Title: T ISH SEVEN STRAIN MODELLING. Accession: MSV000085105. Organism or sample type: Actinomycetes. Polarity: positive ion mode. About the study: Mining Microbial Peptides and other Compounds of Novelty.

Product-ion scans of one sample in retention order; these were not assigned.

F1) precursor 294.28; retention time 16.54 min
73.57	17
83.00	5
87.37	4
87.39	6
196.56	11
196.59	8
196.64	34
196.68	6
196.72	11
201.92	16
202.01	57
202.09	15
221.31	100
294.25	5
294.29	49
294.32	4
294.34	5

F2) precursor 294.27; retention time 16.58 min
73.56	4
73.57	17
82.99	4
87.37	4
87.39	7
196.56	9
196.59	5
196.64	31
196.68	6
196.71	12
201.92	16
202.00	57
202.09	16
221.31	100
294.27	46

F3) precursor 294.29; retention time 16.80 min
82.99	8
87.39	5
196.56	10
196.64	31
196.72	11
202.00	57
221.32	100
294.31	47

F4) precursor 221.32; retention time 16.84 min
73.57	14
82.99	5
87.39	6
88.06	3
93.19	3
181.21	3
192.08	2
196.50	3
196.55	10
196.63	32
196.71	10
201.92	17
202.00	57
221.31	100

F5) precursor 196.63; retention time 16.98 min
54.07	7
55.33	48
59.06	6
60.05	7
73.58	41
73.58	18
79.76	7
83.00	17
87.39	17
87.42	11
92.41	8
116.65	8
130.18	8
143.83	8
196.55	35
196.58	21
196.60	11
196.63	100
196.68	15
196.71	31
196.73	8
196.79	9

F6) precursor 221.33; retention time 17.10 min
52.99	3
73.57	15
74.03	3
82.99	6
87.37	5
87.39	6
127.78	3
139.94	2
183.50	4
196.56	9
196.64	31
196.72	10
202.00	57
221.33	100

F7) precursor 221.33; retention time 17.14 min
73.58	17
82.99	6
87.37	3
87.39	8
87.42	4
89.92	4
140.46	3
182.71	3
196.56	10
196.59	8
196.64	32
196.69	4
196.72	10
198.00	3
201.92	15
202.01	57
202.09	15
221.29	4
221.30	4
221.33	100
221.37	5
221.38	4

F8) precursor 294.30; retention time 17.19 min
73.58	14
83.00	6
87.39	7
196.55	9
196.63	33
196.71	10
202.01	55
202.09	16
221.34	100
294.30	44

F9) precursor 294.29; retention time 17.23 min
73.58	16
83.00	5
87.39	5
196.55	11
196.58	7
196.63	32
196.68	6
196.71	10
201.93	16
202.01	55
202.09	15
221.34	100
294.30	47

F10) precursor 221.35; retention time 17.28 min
54.53	3
62.18	3
73.57	16
73.58	3
83.00	6
87.39	6
87.42	4
89.92	3
147.69	4
179.83	3
196.56	10
196.59	7
196.64	31
196.69	5
196.72	10
201.92	16
202.01	56
202.09	16
221.30	5
221.34	100
221.38	4
221.39	3

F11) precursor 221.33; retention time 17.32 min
51.06	2
66.84	3
73.57	14
83.00	7
87.39	7
88.09	3
91.24	3
114.85	3
183.49	3
196.55	9
196.63	32
196.71	10
201.93	16
202.01	55
221.33	100

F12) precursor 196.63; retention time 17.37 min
52.00	9
55.33	53
56.44	8
60.83	8
73.57	13
73.57	53
76.10	8
82.40	9
83.00	20
84.79	9
87.38	13
87.39	17
87.41	8
104.08	8
114.09	8
196.55	34
196.59	31
196.63	100
196.68	26
196.70	8
196.71	32
196.79	8

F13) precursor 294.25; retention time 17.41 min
73.57	13
83.00	6
87.39	6
196.55	10
196.58	7
196.63	31
196.68	5
196.71	10
201.92	16
202.01	56
202.09	16
221.32	100
294.24	9
294.27	48

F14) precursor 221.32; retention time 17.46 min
69.45	3
71.85	3
73.57	8
73.57	12
76.00	3
82.99	6
87.37	4
87.39	8
149.99	3
183.41	3
183.48	3
196.55	10
196.58	8
196.63	32
196.66	5
196.68	6
196.71	9
201.84	3
201.92	16
202.01	56
202.09	17
221.32	100

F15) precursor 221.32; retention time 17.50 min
73.57	17
82.99	5
87.37	3
87.39	6
87.40	3
89.78	2
93.61	3
143.84	3
183.05	3
183.48	4
184.52	2
196.29	3
196.51	3
196.55	9
196.59	9
196.63	32
196.68	6
196.71	8
201.92	14
202.01	56
202.09	15
221.31	100

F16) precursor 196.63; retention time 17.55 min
53.01	7
55.33	49
56.95	7
69.99	7
73.56	9
73.57	27
73.57	30
73.57	33
82.99	13
87.37	11
87.39	23
106.26	9
145.09	8
174.84	7
183.48	10
196.51	11
196.55	38
196.59	29
196.63	100
196.66	11
196.68	20
196.72	32

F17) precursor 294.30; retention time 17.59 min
73.58	15
82.99	7
87.39	6
87.42	4
183.47	4
196.55	11
196.58	8
196.63	31
196.68	6
196.71	11
201.92	14
202.01	56
202.09	16
221.31	100
294.23	5
294.30	44
294.34	7

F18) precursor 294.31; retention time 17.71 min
73.57	17
82.99	6
87.39	8
87.42	4
196.56	9
196.64	33
196.72	8
202.01	58
221.31	100
294.30	47

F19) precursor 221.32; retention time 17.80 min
54.04	3
55.90	3
72.03	3
73.57	14
83.00	6
87.37	4
87.39	7
89.89	3
111.92	3
137.06	2
145.90	2
183.40	4
196.55	12
196.63	33
196.71	11
202.01	58
221.31	100

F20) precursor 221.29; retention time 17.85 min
63.40	2
73.56	3
73.57	5
73.57	15
82.99	7
87.37	3
87.39	6
87.42	4
89.91	3
93.66	3
110.99	3
129.24	3
183.48	4
196.55	11
196.58	8
196.63	33
196.68	6
196.71	10
201.93	16
202.01	58
202.09	15
221.29	100

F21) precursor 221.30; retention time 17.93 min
73.56	11
78.02	3
83.00	7
87.39	8
93.13	2
110.99	3
180.35	3
183.41	3
196.56	10
196.64	31
196.72	11
202.01	57
221.31	100

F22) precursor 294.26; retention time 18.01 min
73.57	13
82.99	6
87.39	7
196.55	9
196.63	32
196.71	10
202.01	57
221.32	100
294.30	46

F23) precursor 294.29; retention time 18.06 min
73.57	17
83.00	7
87.39	8
196.55	9
196.58	7
196.60	5
196.63	33
196.71	11
201.92	16
202.01	58
202.09	16
221.31	100
294.28	49
294.31	5

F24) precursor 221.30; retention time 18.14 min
60.54	3
73.57	13
73.57	6
82.99	6
87.37	4
87.39	6
87.42	3
89.91	3
124.80	3
172.83	3
183.25	3
183.48	3
196.55	11
196.59	9
196.63	30
196.68	7
196.71	9
201.92	15
202.01	56
202.09	16
202.18	3
221.30	100

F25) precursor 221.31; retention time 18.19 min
69.56	3
73.56	16
75.08	2
83.00	5
84.04	3
87.39	6
115.93	2
146.78	3
183.48	3
196.55	10
196.63	31
196.71	10
202.01	55
202.09	17
221.31	100

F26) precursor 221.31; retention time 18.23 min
67.20	3
73.58	13
82.69	3
82.99	7
87.37	5
87.39	7
87.42	3
147.84	3
183.47	4
196.55	13
196.58	9
196.63	31
196.67	3
196.68	5
196.71	10
201.84	3
201.92	17
201.98	3
202.01	57
202.03	5
202.09	15
221.32	100

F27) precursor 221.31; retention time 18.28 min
73.58	15
80.13	3
83.00	5
87.39	7
110.86	2
120.73	3
183.40	3
196.55	10
196.63	32
196.71	11
202.01	55
221.30	100

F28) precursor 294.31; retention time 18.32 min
73.57	16
83.00	6
87.39	8
196.55	10
196.59	7
196.64	31
196.68	5
196.72	10
201.92	15
202.01	56
202.09	13
221.32	100
294.29	48
294.33	8

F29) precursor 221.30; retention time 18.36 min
61.96	3
73.58	12
82.99	7
87.39	7
100.00	2
104.05	3
123.09	3
144.35	3
183.47	4
195.19	2
196.58	8
196.63	33
196.71	11
196.86	3
201.93	16
202.01	57
221.31	100

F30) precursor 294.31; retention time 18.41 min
73.58	14
83.00	5
87.39	7
196.55	9
196.63	32
196.71	8
201.92	14
202.01	56
221.31	100
294.30	45

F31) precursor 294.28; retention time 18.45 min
73.58	14
83.00	6
87.39	6
196.55	10
196.63	32
196.71	9
202.01	55
221.31	100
294.31	34

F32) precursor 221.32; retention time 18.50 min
58.93	3
73.56	3
73.57	12
73.58	6
74.24	3
78.36	3
82.99	5
87.39	7
89.91	3
183.48	4
196.51	4
196.55	10
196.59	8
196.63	34
196.69	6
196.71	10
196.73	3
201.92	14
202.01	56
202.09	16
221.31	100
221.46	3

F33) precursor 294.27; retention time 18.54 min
73.56	14
82.99	6
87.39	7
196.55	10
196.58	7
196.63	32
196.68	5
196.71	9
201.92	18
202.01	56
202.09	15
221.31	100
294.26	47

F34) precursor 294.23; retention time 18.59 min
83.00	5
87.39	7
196.55	11
196.63	33
196.71	10
202.01	57
221.30	100
294.23	41

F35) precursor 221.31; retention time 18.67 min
73.57	13
73.58	4
82.99	6
87.39	7
100.85	2
130.28	3
183.13	3
196.55	9
196.63	34
196.71	9
202.01	56
221.32	100

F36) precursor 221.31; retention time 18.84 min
73.56	15
83.00	5
87.39	5
111.74	3
120.95	2
149.12	2
196.55	10
196.63	33
196.71	10
197.83	3
202.01	55
216.99	3
221.31	100

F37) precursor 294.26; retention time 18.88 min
73.56	14
82.99	6
87.39	8
183.50	5
196.55	9
196.63	33
196.71	11
202.01	56
202.09	16
221.31	100
294.24	47

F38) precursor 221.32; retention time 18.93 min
50.49	3
66.05	3
73.57	17
82.99	6
87.39	6
128.58	3
196.55	10
196.63	32
196.71	10
196.76	4
202.01	58
212.17	3
221.32	100

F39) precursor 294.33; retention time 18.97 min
73.57	16
82.99	7
87.39	7
196.55	12
196.63	31
196.71	10
202.00	56
221.32	100
294.29	49

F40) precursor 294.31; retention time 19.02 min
73.58	15
83.00	5
87.39	6
196.55	10
196.63	31
196.71	8
202.00	56
221.31	100
294.31	46

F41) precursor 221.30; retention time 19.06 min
60.68	3
73.58	14
82.99	6
87.39	7
139.95	2
147.56	3
162.12	2
182.73	3
196.55	11
196.63	31
196.71	11
202.00	57
221.30	100

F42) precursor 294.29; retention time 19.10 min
73.58	13
83.00	5
87.39	6
87.42	4
196.56	9
196.59	8
196.64	33
196.72	11
201.92	14
202.01	56
202.09	17
221.31	100
221.33	4
294.25	6
294.32	46
294.35	6
294.38	8

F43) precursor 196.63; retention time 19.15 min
55.33	50
59.29	8
67.21	7
73.58	39
73.59	20
82.99	17
87.39	21
87.42	9
89.94	8
96.06	8
105.62	7
106.01	7
133.96	8
141.49	8
149.98	7
162.85	8
196.55	31
196.59	19
196.63	100
196.66	13
196.68	15
196.72	30

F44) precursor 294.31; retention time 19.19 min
73.57	4
83.00	6
87.37	5
87.39	7
196.56	10
196.59	8
196.64	34
196.69	5
196.72	10
201.92	17
202.00	57
202.08	16
221.32	100
294.22	6
294.27	10
294.31	42
294.35	8

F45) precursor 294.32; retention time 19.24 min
73.58	19
83.00	6
87.39	7
196.55	10
196.58	9
196.63	33
196.68	7
196.71	12
201.92	16
202.00	59
202.09	17
221.32	100
221.34	6
294.31	50

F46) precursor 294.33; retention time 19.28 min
73.58	17
83.00	6
87.39	7
196.55	10
196.63	32
196.71	10
202.00	57
221.33	100
294.32	48

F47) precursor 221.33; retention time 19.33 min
53.71	3
73.57	3
73.57	16
74.16	2
76.13	3
83.00	4
87.39	6
87.42	3
96.48	3
183.53	4
193.81	2
196.55	11
196.58	9
196.62	5
196.63	33
196.68	4
196.71	11
201.92	16
202.00	58
202.09	15
202.17	3
221.33	100

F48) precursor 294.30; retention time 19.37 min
73.58	17
83.00	6
87.39	5
183.53	4
196.55	8
196.59	10
196.60	5
196.63	33
196.71	9
201.92	15
202.01	56
202.09	16
221.32	100
294.30	50

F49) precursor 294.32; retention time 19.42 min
73.58	15
82.99	5
87.39	7
196.55	9
196.58	9
196.63	32
196.68	5
196.71	8
201.92	15
202.00	58
202.09	15
221.29	5
221.31	100
294.32	46

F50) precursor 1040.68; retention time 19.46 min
294.31	100
294.42	5
302.50	6
312.02	9
331.98	39
340.86	6
431.10	6
507.24	6
555.93	6
560.04	9
561.20	8
561.58	8
561.96	15
699.45	5
750.05	6
786.14	8
786.51	16
803.77	6
809.46	8
857.89	13
869.53	6
999.51	9

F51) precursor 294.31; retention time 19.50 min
82.99	6
87.37	5
87.39	7
196.55	10
196.58	9
196.63	32
196.68	7
196.71	9
201.92	14
202.00	55
202.09	15
221.28	4
221.31	100
294.30	45

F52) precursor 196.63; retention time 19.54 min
50.20	9
55.33	48
58.96	7
73.58	14
73.58	42
82.99	18
86.34	8
87.39	21
87.42	10
102.02	7
109.09	7
121.99	7
140.49	8
156.75	8
183.32	9
196.56	31
196.59	26
196.64	100
196.67	16
196.68	22
196.72	31
196.78	7

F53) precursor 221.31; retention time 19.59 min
70.05	3
72.59	3
73.23	2
73.58	13
77.83	2
82.99	7
87.39	6
87.42	4
98.89	2
119.69	3
168.12	3
196.55	9
196.58	8
196.60	5
196.63	32
196.68	5
196.71	11
201.92	16
202.00	56
202.09	15
216.13	3
221.31	100

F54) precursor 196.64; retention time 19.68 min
55.33	51
57.98	7
73.57	47
83.00	18
87.39	20
108.80	8
183.54	10
184.99	8
196.55	40
196.63	100
196.71	28

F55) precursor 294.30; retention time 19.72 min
73.56	14
83.00	6
87.37	4
87.39	6
196.55	11
196.59	6
196.63	33
196.68	6
196.71	9
201.92	16
202.00	55
202.09	15
221.28	4
221.30	100
294.23	46
294.26	11

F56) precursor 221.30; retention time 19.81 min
62.39	2
64.57	3
73.57	6
73.58	12
73.58	7
75.71	2
83.00	6
87.39	6
87.42	4
89.92	3
132.93	3
183.47	4
196.51	3
196.56	11
196.59	8
196.64	33
196.68	5
196.72	10
201.92	15
202.01	57
202.09	16
221.30	100

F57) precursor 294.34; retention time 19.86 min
73.58	15
83.00	7
87.37	4
87.39	6
196.55	10
196.58	8
196.63	34
196.68	4
196.71	9
201.92	15
201.98	5
202.00	56
202.09	14
221.30	100
294.32	47

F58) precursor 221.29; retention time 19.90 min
73.58	11
73.58	8
73.59	3
82.99	5
87.37	4
87.39	8
87.42	3
99.58	3
183.54	3
186.97	3
196.54	4
196.55	10
196.59	6
196.63	33
196.68	4
196.71	11
201.92	16
202.00	58
202.09	16
221.25	3
221.30	100
221.32	8

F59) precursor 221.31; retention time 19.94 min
73.58	18
82.99	7
87.39	6
101.09	2
140.50	3
169.84	2
183.55	4
186.22	2
196.55	10
196.63	32
196.71	10
202.00	57
202.35	3
221.29	100

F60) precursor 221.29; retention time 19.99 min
52.89	3
57.25	2
73.57	5
73.58	14
83.00	6
87.39	6
87.42	4
98.00	2
131.26	2
138.45	3
175.66	3
196.53	3
196.55	11
196.58	9
196.63	32
196.68	5
196.71	10
201.92	16
202.01	56
202.09	16
221.26	3
221.29	100

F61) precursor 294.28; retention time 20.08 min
83.00	5
87.39	7
183.56	5
196.55	10
196.58	8
196.63	33
196.68	6
196.71	10
201.92	15
202.00	57
202.09	15
221.31	100
294.30	43

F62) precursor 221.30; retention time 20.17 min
73.57	4
73.57	16
78.64	3
79.82	3
82.99	5
87.37	5
87.39	6
89.95	3
101.68	3
160.97	3
179.65	3
196.53	3
196.55	9
196.58	9
196.60	4
196.63	32
196.68	6
196.71	10
201.92	14
202.00	56
202.09	14
221.29	100

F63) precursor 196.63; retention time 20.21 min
54.03	7
55.33	52
58.02	9
68.65	8
73.58	46
81.25	8
82.99	18
87.39	19
104.14	6
136.14	7
138.00	8
196.55	34
196.63	100
196.71	36
